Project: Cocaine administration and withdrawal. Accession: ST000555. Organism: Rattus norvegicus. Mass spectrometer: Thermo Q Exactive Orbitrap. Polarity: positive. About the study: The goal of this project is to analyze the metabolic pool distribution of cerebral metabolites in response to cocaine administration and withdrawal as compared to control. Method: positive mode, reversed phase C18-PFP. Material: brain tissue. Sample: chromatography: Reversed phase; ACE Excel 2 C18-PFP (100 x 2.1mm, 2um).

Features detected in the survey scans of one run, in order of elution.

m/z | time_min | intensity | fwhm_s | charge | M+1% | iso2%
844.4 | 5.54 | 5.3e4 | 3 | - | - | -
659.1 | 5.54 | 4.3e4 | 5 | - | - | -
583.7 | 5.54 | 3.9e4 | 3 | - | - | -
935.6 | 5.54 | 2.8e4 | 2 | - | - | -
905.1 | 5.54 | 2.7e4 | 6 | - | - | -
754.2 | 5.55 | 1.2e5 | 2 | 1 | 28 | -
636.2 | 5.55 | 1.0e5 | 3 | 1 | 49 | -
308.5 | 5.55 | 8.5e4 | 2 | - | - | -
641.3 | 5.55 | 8.1e4 | 2 | - | - | -
317.4 | 5.55 | 6.0e4 | 3 | - | - | -
729.1 | 5.55 | 6.0e4 | 3 | - | - | -
316.2 | 5.55 | 5.7e4 | 4 | - | - | -
638.3 | 5.55 | 5.1e4 | 2 | - | - | -
913.9 | 5.55 | 4.7e4 | 3 | - | - | -
494.4 | 5.55 | 3.8e4 | 4 | - | - | -
458.5 | 5.55 | 3.0e4 | 7 | - | - | -
580.2 | 5.55 | 3.9e4 | 1 | - | - | -
753.3 | 5.55 | 3.5e4 | 4 | - | - | -
920.5 | 5.55 | 3.5e4 | 11 | - | - | -
410.9 | 5.55 | 3.3e4 | 4 | - | - | -
587.6 | 5.55 | 3.0e4 | 5 | - | - | -
780.3 | 5.56 | 5.8e4 | 2 | - | - | -
730.1 | 5.56 | 5.2e4 | 4 | - | - | -
317.2 | 5.56 | 4.7e4 | 4 | - | - | -
713.9 | 5.56 | 4.3e4 | 3 | - | - | -
318.1 | 5.56 | 3.8e4 | 4 | - | - | -
329.6 | 5.56 | 3.1e4 | 2 | - | - | -
500.0 | 5.56 | 2.8e4 | 2 | - | - | -
96.1 | 5.57 | 8.4e4 | 7 | - | - | -
612.4 | 5.57 | 7.3e4 | 3 | - | - | -
779.8 | 5.57 | 5.8e4 | 5 | - | - | -
405.4 | 5.57 | 4.1e4 | 4 | - | - | -
364.3 | 5.57 | 3.8e4 | 8 | - | - | -
613.7 | 5.58 | 6.3e4 | 6 | - | - | -
279.3 | 5.58 | 9.5e4 | 2 | 1 | 18 | -
360.2 | 5.58 | 6.1e4 | 3 | - | - | -
795.4 | 5.58 | 3.6e4 | 3 | - | - | -
895.8 | 5.58 | 3.0e4 | 2 | - | - | -
434.4 | 5.58 | 2.7e4 | 4 | - | - | -
897.5 | 5.59 | 6.2e4 | 9 | - | - | -
691.1 | 5.59 | 5.6e4 | 5 | - | - | -
160.4 | 5.59 | 4.6e4 | 5 | - | - | -
607.5 | 5.59 | 4.3e4 | 7 | - | - | -
271.3 | 5.59 | 3.3e4 | 5 | - | - | -
864.8 | 5.59 | 3.0e4 | 3 | - | - | -
589.3 | 5.59 | 3.0e4 | 6 | - | - | -
472.3 | 5.59 | 2.9e4 | 6 | - | - | -
562.0 | 5.59 | 2.8e4 | 4 | - | - | -
461.4 | 5.60 | 9.5e4 | 3 | 1 | 28 | -
870.6 | 5.60 | 7.3e4 | 4 | - | - | -
256.9 | 5.60 | 6.9e4 | 3 | - | - | -
455.4 | 5.60 | 6.3e4 | 15 | - | - | -
282.4 | 5.60 | 4.8e4 | 8 | - | - | -
539.3 | 5.60 | 3.7e4 | 3 | - | - | -
484.3 | 5.60 | 3.5e4 | 5 | - | - | -
256.3 | 5.60 | 4.9e4 | 3 | - | - | -
800.8 | 5.61 | 4.1e4 | 3 | 1 | 55 | -
907.5 | 5.61 | 3.2e4 | 4 | - | - | -
565.3 | 5.62 | 1.2e5 | 2 | 1 | 36 | -
563.2 | 5.62 | 1.0e5 | 3 | 1 | 59 | -
329.4 | 5.62 | 7.7e4 | 4 | - | - | -
665.2 | 5.62 | 7.4e4 | 4 | - | - | -
690.2 | 5.62 | 7.3e4 | 5 | - | - | -
345.0 | 5.62 | 6.9e4 | 3 | - | - | -
553.5 | 5.62 | 6.7e4 | 3 | - | - | -
547.3 | 5.62 | 6.2e4 | 2 | - | - | -
567.3 | 5.62 | 5.6e4 | 3 | 1 | 52 | -
800.1 | 5.62 | 4.4e4 | 4 | - | - | -
340.4 | 5.62 | 4.0e4 | 3 | - | - | -
552.6 | 5.62 | 3.6e4 | 4 | - | - | -
869.9 | 5.62 | 3.1e4 | 3 | - | - | -
688.6 | 5.62 | 3.1e4 | 4 | - | - | -
465.3 | 5.62 | 2.9e4 | 6 | - | - | -
531.5 | 5.62 | 2.7e4 | 5 | - | - | -
347.3 | 5.62 | 1.0e5 | 4 | - | - | -
562.5 | 5.62 | 6.1e4 | 3 | - | - | -
481.3 | 5.62 | 5.9e4 | 2 | - | - | -
745.5 | 5.62 | 5.6e4 | 3 | - | - | -
905.4 | 5.62 | 4.7e4 | 2 | 1 | 53 | -
341.1 | 5.62 | 4.3e4 | 4 | - | - | -
753.6 | 5.62 | 3.9e4 | 7 | 1 | 72 | -
464.5 | 5.62 | 3.8e4 | 2 | - | - | -
752.3 | 5.62 | 3.6e4 | 5 | - | - | -
479.2 | 5.62 | 3.4e4 | 5 | - | - | -
633.6 | 5.62 | 3.2e4 | 1 | - | - | -
255.2 | 5.62 | 3.2e4 | 5 | - | - | -
911.5 | 5.62 | 3.1e4 | 7 | - | - | -
747.1 | 5.62 | 3.1e4 | 5 | - | - | -
645.5 | 5.62 | 3.1e4 | 9 | - | - | -
808.5 | 5.62 | 3.0e4 | 4 | - | - | -
891.1 | 5.62 | 3.0e4 | 2 | - | - | -
385.3 | 5.62 | 2.8e4 | 18 | - | - | -
623.2 | 5.62 | 2.8e4 | 6 | - | - | -
620.5 | 5.62 | 2.7e4 | 4 | - | - | -
737.3 | 5.62 | 2.7e4 | 3 | - | - | -
766.4 | 5.62 | 2.7e4 | 3 | - | - | -
751.1 | 5.62 | 2.7e4 | 5 | - | - | -
755.6 | 5.62 | 2.7e4 | 9 | - | - | -
344.2 | 5.63 | 7.4e4 | 4 | - | - | -
708.1 | 5.63 | 6.8e4 | 2 | - | - | -
738.3 | 5.63 | 6.4e4 | 2 | - | - | -
460.4 | 5.63 | 4.7e4 | 4 | - | - | -
342.3 | 5.63 | 4.5e4 | 3 | - | - | -
680.4 | 5.63 | 4.5e4 | 2 | 1 | 58 | -
656.2 | 5.63 | 3.3e4 | 6 | - | - | -
538.4 | 5.63 | 3.2e4 | 4 | - | - | -
192.4 | 5.63 | 3.2e4 | 10 | - | - | -
850.6 | 5.63 | 2.7e4 | 12 | - | - | -
709.9 | 5.64 | 5.0e4 | 4 | - | - | -
655.8 | 5.64 | 4.9e4 | 4 | 1 | 55 | -
287.3 | 5.64 | 3.2e4 | 3 | - | - | -
350.4 | 5.64 | 3.1e4 | 10 | - | - | -
314.5 | 5.64 | 2.9e4 | 7 | - | - | -
749.5 | 5.64 | 2.8e4 | 8 | - | - | -
849.6 | 5.64 | 2.7e4 | 5 | - | - | -
89.3 | 5.64 | 2.7e4 | 2 | - | - | -
663.8 | 5.64 | 5.3e4 | 6 | - | - | -
662.7 | 5.64 | 5.3e4 | 2 | - | - | -
687.5 | 5.64 | 3.8e4 | 6 | - | - | -
654.1 | 5.64 | 3.5e4 | 5 | - | - | -
505.1 | 5.64 | 3.4e4 | 8 | - | - | -
888.5 | 5.64 | 3.4e4 | 18 | - | - | -
761.6 | 5.64 | 3.2e4 | 8 | - | - | -
733.5 | 5.64 | 3.2e4 | 7 | - | - | -
721.8 | 5.64 | 2.9e4 | 3 | - | - | -
489.3 | 5.64 | 2.9e4 | 12 | - | - | -
361.2 | 5.65 | 1.1e5 | 2 | 1 | 39 | -
363.2 | 5.65 | 7.2e4 | 4 | - | - | -
683.9 | 5.65 | 5.1e4 | 2 | - | - | -
661.7 | 5.65 | 4.7e4 | 2 | - | - | -
647.3 | 5.65 | 4.2e4 | 2 | - | - | -
653.1 | 5.65 | 4.1e4 | 4 | - | - | -
657.5 | 5.65 | 3.0e4 | 8 | - | - | -
757.8 | 5.65 | 2.8e4 | 4 | - | - | -
664.4 | 5.66 | 9.7e4 | 3 | - | - | -
641.8 | 5.66 | 6.5e4 | 3 | - | - | -
359.3 | 5.66 | 6.0e4 | 4 | - | - | -
758.6 | 5.66 | 5.1e4 | 7 | 1 | 71 | -
717.4 | 5.66 | 4.7e4 | 6 | - | - | -
652.5 | 5.66 | 4.5e4 | 4 | - | - | -
715.2 | 5.66 | 4.0e4 | 22 | - | - | -
590.7 | 5.66 | 4.0e4 | 3 | - | - | -
639.5 | 5.66 | 4.0e4 | 11 | - | - | -
613.2 | 5.66 | 3.6e4 | 3 | - | - | -
865.2 | 5.66 | 3.6e4 | 4 | 1 | 69 | -
864.0 | 5.66 | 3.5e4 | 2 | - | - | -
423.5 | 5.66 | 3.4e4 | 4 | - | - | -
390.2 | 5.66 | 3.4e4 | 2 | - | - | -
539.4 | 5.66 | 3.2e4 | 5 | - | - | -
537.5 | 5.66 | 3.1e4 | 4 | - | - | -
514.6 | 5.66 | 3.1e4 | 5 | - | - | -
844.7 | 5.66 | 2.8e4 | 9 | - | - | -
585.4 | 5.66 | 2.7e4 | 7 | - | - | -
746.3 | 5.66 | 2.7e4 | 5 | - | - | -
356.6 | 5.66 | 6.2e4 | 6 | - | - | -
429.4 | 5.66 | 5.1e4 | 3 | - | - | -
424.3 | 5.66 | 4.6e4 | 3 | - | - | -
716.3 | 5.66 | 4.5e4 | 7 | - | - | -
705.2 | 5.66 | 3.5e4 | 2 | - | - | -
999.6 | 5.66 | 3.1e4 | 3 | - | - | -
732.6 | 5.67 | 8.5e4 | 3 | - | - | -
615.7 | 5.67 | 5.3e4 | 10 | - | - | -
640.5 | 5.67 | 4.4e4 | 6 | - | - | -
904.9 | 5.67 | 2.8e4 | 4 | - | - | -
417.4 | 5.67 | 2.8e4 | 11 | - | - | -
339.3 | 5.68 | 1.1e5 | 3 | 1 | 24 | -
697.9 | 5.68 | 3.9e4 | 4 | - | - | -
452.5 | 5.68 | 3.9e4 | 4 | - | - | -
784.5 | 5.68 | 3.5e4 | 4 | - | - | -
730.1 | 5.68 | 3.5e4 | 3 | - | - | -
706.5 | 5.68 | 3.2e4 | 4 | - | - | -
616.6 | 5.68 | 1.1e5 | 3 | 1 | 43 | -
281.2 | 5.68 | 7.5e4 | 4 | - | - | -
303.3 | 5.68 | 6.6e4 | 3 | - | - | -
728.2 | 5.68 | 4.6e4 | 3 | - | - | -
732.0 | 5.68 | 4.4e4 | 3 | - | - | -
692.3 | 5.68 | 4.3e4 | 3 | - | - | -
864.7 | 5.68 | 3.3e4 | 2 | - | - | -
713.6 | 5.68 | 3.3e4 | 5 | - | - | -
742.3 | 5.68 | 3.3e4 | 5 | - | - | -
298.2 | 5.69 | 6.3e4 | 4 | - | - | -
524.4 | 5.69 | 5.9e4 | 2 | 1 | 34 | -
546.4 | 5.69 | 4.6e4 | 3 | - | - | -
707.6 | 5.69 | 4.6e4 | 6 | - | - | -
693.2 | 5.69 | 4.3e4 | 4 | - | - | -
453.2 | 5.69 | 4.2e4 | 4 | 1 | 48 | -
731.2 | 5.69 | 3.9e4 | 3 | - | - | -
974.6 | 5.69 | 3.9e4 | 4 | 1 | 62 | -
967.7 | 5.69 | 3.6e4 | 2 | - | - | -
879.7 | 5.69 | 3.4e4 | 17 | - | - | -
763.0 | 5.69 | 3.4e4 | 3 | - | - | -
722.7 | 5.69 | 2.9e4 | 3 | - | - | -
491.4 | 5.69 | 2.8e4 | 15 | - | - | -
803.4 | 5.69 | 2.8e4 | 6 | - | - | -
614.7 | 5.70 | 6.6e4 | 5 | - | - | -
338.4 | 5.70 | 6.6e4 | 3 | - | - | -
367.4 | 5.70 | 5.7e4 | 3 | - | - | -
618.8 | 5.70 | 4.9e4 | 3 | - | - | -
705.5 | 5.70 | 4.9e4 | 2 | - | - | -
389.3 | 5.70 | 4.7e4 | 5 | - | - | -
